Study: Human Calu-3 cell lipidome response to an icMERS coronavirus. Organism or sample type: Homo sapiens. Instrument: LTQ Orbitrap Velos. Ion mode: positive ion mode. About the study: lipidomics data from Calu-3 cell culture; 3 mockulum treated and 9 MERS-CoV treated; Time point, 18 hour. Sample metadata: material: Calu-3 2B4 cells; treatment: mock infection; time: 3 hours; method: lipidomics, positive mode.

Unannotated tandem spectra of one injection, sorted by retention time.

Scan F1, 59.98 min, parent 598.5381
579.6255 1
598.5358 100

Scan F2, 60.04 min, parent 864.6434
183.9844 100
679.6031 23
681.7725 9
782.6675 37
804.7291 17
805.6718 38
806.7344 4

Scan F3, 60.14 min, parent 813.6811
184.0412 100
628.6468 24
629.7255 5
752.7178 6
753.6464 31
754.7586 11
795.8809 7

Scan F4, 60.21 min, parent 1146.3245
282.8123 30
310.1825 19
325.0551 26
341.0067 35
355.0803 31
356.2450 30
360.1464 25
368.1066 37
640.5234 63
742.0865 18
799.6718 19
868.8781 63
888.7169 31
930.1512 25
986.2249 82
1060.9951 23
1065.7723 47
1069.2170 36
1096.2775 69
1111.0889 39
1112.4506 100
1130.0255 57

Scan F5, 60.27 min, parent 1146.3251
264.2579 7
312.2718 8
371.1979 22
429.1096 21
547.3517 10
618.7824 12
642.8190 7
644.8143 10
659.7347 21
797.9836 9
812.4913 7
890.9627 12
941.8334 12
983.8270 100
984.7399 22
1000.1556 8
1058.2533 13
1072.2231 12
1075.0426 7
1086.0872 30
1111.4102 42
1128.9794 21

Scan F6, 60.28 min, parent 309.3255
309.2529 1
309.2688 1
309.3265 100
309.3846 1

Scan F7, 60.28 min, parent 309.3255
69.0779 19
107.1000 9
121.0430 17
165.1481 23
171.1068 10
175.0512 20
193.0908 26
219.2725 12
227.1131 17
228.1940 4
237.9940 4
247.1753 8
248.1112 7
251.1704 23
263.2803 5
264.2917 10
273.2319 7
274.1091 7
291.2746 100
292.3083 15

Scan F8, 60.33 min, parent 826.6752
184.0732 100
185.0768 14
685.5507 5
783.5278 6

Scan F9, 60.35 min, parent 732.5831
95.0853 5
97.1009 4
184.0733 100
266.2843 6
267.2876 6
339.2893 17
340.2927 26
341.2956 16
364.2612 7
365.2647 9
366.2669 5
367.3208 32
368.3241 62
369.3267 42
393.2960 4

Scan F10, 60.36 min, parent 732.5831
184.0381 21
339.3183 9
340.3494 14
341.3667 9
364.3408 75
365.3194 100
366.3104 49
367.3748 22
368.3746 36
369.3761 24
392.3774 35
393.3713 51
394.3610 30
713.7294 11
714.6940 43

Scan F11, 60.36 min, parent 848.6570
184.0733 21
848.6581 100

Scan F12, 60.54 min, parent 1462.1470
364.2852 8
392.3009 11
411.3495 23
418.4341 5
514.2565 7
590.7012 5
650.2705 15
730.5807 78
731.6457 100
732.6295 94
889.5181 20
929.9335 12
1343.9199 8
1404.3546 14
1443.1444 19
1444.0399 17

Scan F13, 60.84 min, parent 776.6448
184.0411 100
185.0329 19
186.0054 5
652.7364 65
733.6354 4

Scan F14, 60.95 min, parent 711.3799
337.3188 97
339.9954 24
565.6471 100
586.5922 5
587.6105 56
590.6884 11
591.6185 22
612.6565 11
613.7245 13
694.2887 43

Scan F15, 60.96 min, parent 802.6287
184.0162 100
184.9479 6
661.6727 10
679.7599 5
759.6177 59

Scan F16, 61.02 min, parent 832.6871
184.0731 100
185.0768 8

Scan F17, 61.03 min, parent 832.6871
184.0340 13
418.3826 8
444.4139 6
446.4369 14
447.4103 10
448.4225 5
633.7051 18
647.7882 16
691.7095 100
773.6979 16
789.7165 6
814.7728 9

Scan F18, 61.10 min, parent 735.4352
183.9954 45
322.0146 27
361.3977 35
379.3836 100
589.6230 10
592.6552 12
593.6462 45
594.6387 29
611.6393 21
615.6795 5
637.7279 9
717.8666 9
718.4837 22

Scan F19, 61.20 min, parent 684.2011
147.0656 10
149.0448 25
207.0323 9
221.0843 45
223.0638 6
225.0430 24
239.0950 13
266.9990 10
281.0511 18
285.0096 16
299.0619 11
341.0176 100
355.0700 65
359.0285 69
400.9844 17
418.9951 5
429.0883 37
475.0035 7

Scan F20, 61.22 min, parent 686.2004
147.0653 17
149.0448 39
221.0843 70
222.0848 19
223.0798 25
225.0432 33
239.0953 20
281.0510 24
285.0093 16
341.0175 95
342.0180 53
343.0153 100
355.0700 72
356.0706 46
357.0674 84
359.0284 65
360.0286 38
361.0259 67
402.9829 19
429.0885 50
430.0892 39
431.0866 99

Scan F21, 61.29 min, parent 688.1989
149.0447 36
221.0844 42
222.0847 21
223.0805 36
225.0432 24
227.0392 20
283.0480 21
341.0173 33
342.0180 36
343.0150 100
344.0158 42
345.0133 40
356.0700 25
357.0675 62
358.0675 26
359.0601 27
360.0289 25
361.0260 72
362.0269 30
363.0234 27
431.0869 28
433.0849 28

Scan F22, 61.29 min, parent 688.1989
341.1844 7
342.2160 9
343.1093 19
344.0885 10
345.1600 8
355.1089 5
356.1580 8
357.1219 24
358.1815 8
359.1419 11
429.1989 13
430.1833 30
431.1847 100
432.1687 63
433.1760 86
670.6962 5
671.7128 21

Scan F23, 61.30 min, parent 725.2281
361.2717 28
362.3663 14
364.2774 100
365.2785 23
600.6172 14
601.6491 7
626.8672 4
627.6820 9
666.5581 20
681.5940 29
682.5687 13
706.6395 19
707.7048 18
708.5980 4

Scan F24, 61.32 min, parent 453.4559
360.4069 5
378.3986 13
379.4213 9
397.4687 14
398.4617 100
399.4492 62

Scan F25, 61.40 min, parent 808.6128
95.0853 4
146.9816 34
184.0731 100
250.2529 8
262.2527 51
264.2678 11
280.2631 5
323.3492 5
387.2889 11
388.2922 16
389.2959 7
603.5291 9
625.5141 14
749.5521 6

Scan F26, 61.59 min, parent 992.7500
263.1961 17
273.2779 17
353.1268 17
506.5079 20
584.6266 23
631.8094 30
635.5969 28
649.7380 40
650.7816 23
659.7573 30
677.7603 19
715.6182 18
724.4660 20
799.7165 25
929.9780 21
933.1808 19
933.8575 27
940.0735 23
950.4472 17
971.9044 21
975.0050 100
975.8560 25

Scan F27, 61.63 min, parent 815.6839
183.9942 100
184.9932 21
185.9918 6
797.7834 19

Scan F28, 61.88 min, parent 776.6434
184.0000 100
184.9970 19
185.9640 5
652.6902 16

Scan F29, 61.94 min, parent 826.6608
184.0067 100
185.0186 13
186.0731 4
627.6290 10
685.7123 59
725.5951 4
766.6813 6
767.6990 7
783.6371 4

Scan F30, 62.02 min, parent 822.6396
120.9660 5
146.9818 13
164.0083 16
184.0733 100
617.5864 20
639.5690 15
659.5969 10
681.5792 21
763.5601 76
779.5557 9
822.6353 26
